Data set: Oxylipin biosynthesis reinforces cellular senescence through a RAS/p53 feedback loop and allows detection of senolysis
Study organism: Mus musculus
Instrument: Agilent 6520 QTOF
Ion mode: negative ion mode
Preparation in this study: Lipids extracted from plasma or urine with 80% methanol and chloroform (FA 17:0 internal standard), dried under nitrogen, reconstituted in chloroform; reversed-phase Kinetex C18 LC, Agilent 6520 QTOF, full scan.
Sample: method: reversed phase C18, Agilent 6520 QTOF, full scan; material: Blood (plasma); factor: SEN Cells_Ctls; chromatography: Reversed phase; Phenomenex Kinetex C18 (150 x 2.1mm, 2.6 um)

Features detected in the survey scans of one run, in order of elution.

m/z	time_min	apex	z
814.557	20.53	1.6e3	-
788.543	20.53	8.2e2	-
489.303	20.57	1.4e3	-
717.518	20.57	1.1e3	-
425.308	20.57	8.4e2	-
141.090	20.58	1.4e3	-
137.096	20.60	1.1e3	-
325.244	20.60	1.0e3	-
702.549	20.60	9.3e2	-
123.081	20.60	9.1e2	-
111.078	20.60	9.0e2	-
714.509	20.60	8.2e2	-
367.241	20.62	1.3e3	-
439.300	20.62	1.3e3	-
669.380	20.62	1.2e3	-
463.213	20.62	1.1e3	-
809.454	20.62	8.1e2	-
313.209	20.62	8.0e2	-
131.070	20.65	9.7e2	-
151.077	20.65	9.2e2	-
794.561	20.65	8.9e2	-
249.964	20.67	1.6e3	-
815.550	20.67	9.4e2	-
894.612	20.67	7.7e2	-
141.052	20.68	1.7e3	-
153.092	20.68	1.4e3	-
169.084	20.68	1.3e3	-
167.071	20.68	7.7e2	-
85.030	20.70	1.5e3	-
335.220	20.72	1.2e3	-
321.174	20.72	9.4e2	-
291.232	20.72	9.1e2	-
744.603	20.72	9.0e2	-
498.917	20.72	8.8e2	-
775.566	20.74	2.4e3	-
773.529	20.74	1.6e3	-
171.102	20.74	1.2e3	-
717.527	20.75	1.2e3	-
174.968	20.75	9.8e2	-
423.331	20.75	8.3e2	-
730.538	20.75	7.6e2	-
439.312	20.77	1.3e3	-
864.574	20.77	1.2e3	1
799.438	20.77	1.1e3	-
892.597	20.77	8.6e2	-
141.091	20.79	1.9e3	-
760.525	20.79	8.9e2	1
777.561	20.79	7.6e2	-
75.009	20.80	1.6e3	-
84.011	20.80	9.0e2	-
165.091	20.80	8.0e2	-
325.252	20.82	1.2e3	-
217.002	20.82	1.2e3	-
857.549	20.82	1.0e3	-
816.557	20.82	9.8e2	-
842.581	20.82	8.9e2	-
883.067	20.82	8.7e2	-
125.094	20.84	9.6e2	-
701.555	20.85	2.1e3	-
80.966	20.85	1.4e3	-
155.070	20.85	1.2e3	-
143.070	20.85	1.1e3	-
723.492	20.87	1.5e3	-
815.552	20.87	1.2e3	-
755.444	20.87	1.0e3	-
744.624	20.87	9.4e2	-
145.051	20.89	1.2e3	-
221.154	20.89	1.2e3	-
153.091	20.90	1.5e3	-
139.110	20.90	1.5e3	-
284.931	20.90	9.7e2	-
137.095	20.90	8.2e2	-
123.081	20.90	8.0e2	-
385.235	20.92	1.9e3	-
764.530	20.92	1.6e3	-
487.271	20.92	1.4e3	-
619.278	20.92	1.1e3	-
868.598	20.92	1.1e3	-
788.536	20.92	9.0e2	-
572.483	20.92	7.9e2	-
127.073	20.94	1.7e3	-
169.086	20.94	1.4e3	-
109.066	20.94	7.9e2	-
718.539	20.95	7.8e2	-
194.988	20.97	2.3e3	-
693.396	20.97	1.4e3	-
378.916	20.97	1.1e3	-
687.368	20.97	1.1e3	-
830.546	20.97	9.4e2	-
813.453	20.97	9.3e2	-
856.548	20.97	9.0e2	-
425.318	20.97	8.4e2	-
257.172	20.99	1.0e3	-
677.405	21.00	1.1e3	-
143.037	21.00	9.0e2	-
155.102	21.00	8.8e2	-
211.132	21.00	8.1e2	-
305.241	21.02	9.7e2	-
329.240	21.02	9.1e2	-
890.589	21.04	1.2e3	-
233.155	21.04	7.8e2	-
416.309	21.07	2.3e3	-
692.403	21.07	1.2e3	-
769.868	21.07	8.3e2	-
892.599	21.07	8.0e2	-
411.314	21.09	9.4e2	-
489.304	21.11	1.0e3	-
556.001	21.11	9.3e2	-
728.527	21.11	8.6e2	-
199.169	21.12	2.1e3	-
747.504	21.12	1.9e3	-
864.575	21.12	1.0e3	-
293.175	21.12	9.0e2	-
865.563	21.12	8.8e2	-
770.862	21.12	8.7e2	-
171.067	21.14	1.2e3	-
101.003	21.14	1.1e3	-
723.512	21.14	1.1e3	-
171.101	21.14	1.1e3	-
233.156	21.14	9.1e2	-
259.241	21.14	8.8e2	-
170.944	21.16	1.1e3	-
741.527	21.16	8.4e2	-
254.219	21.17	9.7e2	-
299.259	21.17	9.1e2	-
830.566	21.17	7.9e2	-
794.558	21.19	1.0e3	-
487.289	21.19	1.0e3	-
155.103	21.19	9.8e2	-
818.572	21.19	8.1e2	-
894.618	21.19	7.9e2	-
773.513	21.22	1.5e3	-
693.400	21.22	1.2e3	-
777.555	21.22	1.2e3	-
788.532	21.22	1.0e3	-
760.529	21.22	9.7e2	-
897.083	21.22	7.6e2	-
966.000	21.24	8.9e2	-
537.506	21.26	1.2e3	-
204.972	21.27	1.9e3	-
743.582	21.27	1.7e3	-
792.560	21.27	1.3e3	-
249.966	21.27	9.5e2	-
171.098	21.27	8.7e2	-
830.547	21.27	8.7e2	-
141.049	21.29	1.4e3	-
671.418	21.29	8.7e2	-
390.300	21.32	1.3e3	-
744.603	21.32	1.3e3	-
229.177	21.32	1.1e3	-
409.325	21.36	1.2e3	-
305.245	21.36	1.2e3	-
143.034	21.36	8.7e2	-
818.587	21.36	8.1e2	-
199.167	21.37	2.1e3	-
868.593	21.37	1.1e3	-
323.218	21.37	1.1e3	-
777.563	21.37	9.0e2	-
1122.019	21.39	1.0e3	-
155.072	21.41	9.9e2	-
137.096	21.41	9.8e2	-
141.052	21.44	1.7e3	-
816.548	21.46	7.9e2	-
159.065	21.46	7.6e2	-
765.529	21.48	1.4e3	-
840.569	21.48	1.3e3	-
705.514	21.48	9.7e2	-
743.593	21.53	2.2e3	-
293.175	21.53	7.8e2	-
145.050	21.54	1.3e3	-
101.002	21.54	9.6e2	-
794.559	21.56	1.1e3	-
174.968	21.56	8.9e2	-
631.481	21.56	7.9e2	-
417.319	21.58	1.9e3	-
744.619	21.58	1.5e3	-
814.548	21.58	1.1e3	-
773.533	21.59	1.6e3	-
213.145	21.61	1.2e3	-
83.013	21.61	8.9e2	-
323.220	21.61	7.8e2	-
227.198	21.63	1.2e3	-
765.520	21.63	1.2e3	-
498.918	21.63	1.2e3	-
253.219	21.63	1.1e3	-
793.566	21.63	9.7e2	-
760.521	21.63	9.6e2	-
533.294	21.64	1.2e3	1
818.581	21.64	1.1e3	-
728.543	21.66	8.3e2	-
775.548	21.68	2.1e3	-
671.274	21.68	1.9e3	-
698.327	21.68	1.4e3	-
723.516	21.68	1.3e3	1
814.557	21.68	1.2e3	-
818.569	21.68	9.5e2	-
802.562	21.68	9.0e2	-
409.315	21.68	8.8e2	-
753.453	21.68	8.7e2	-
171.099	21.69	8.3e2	-
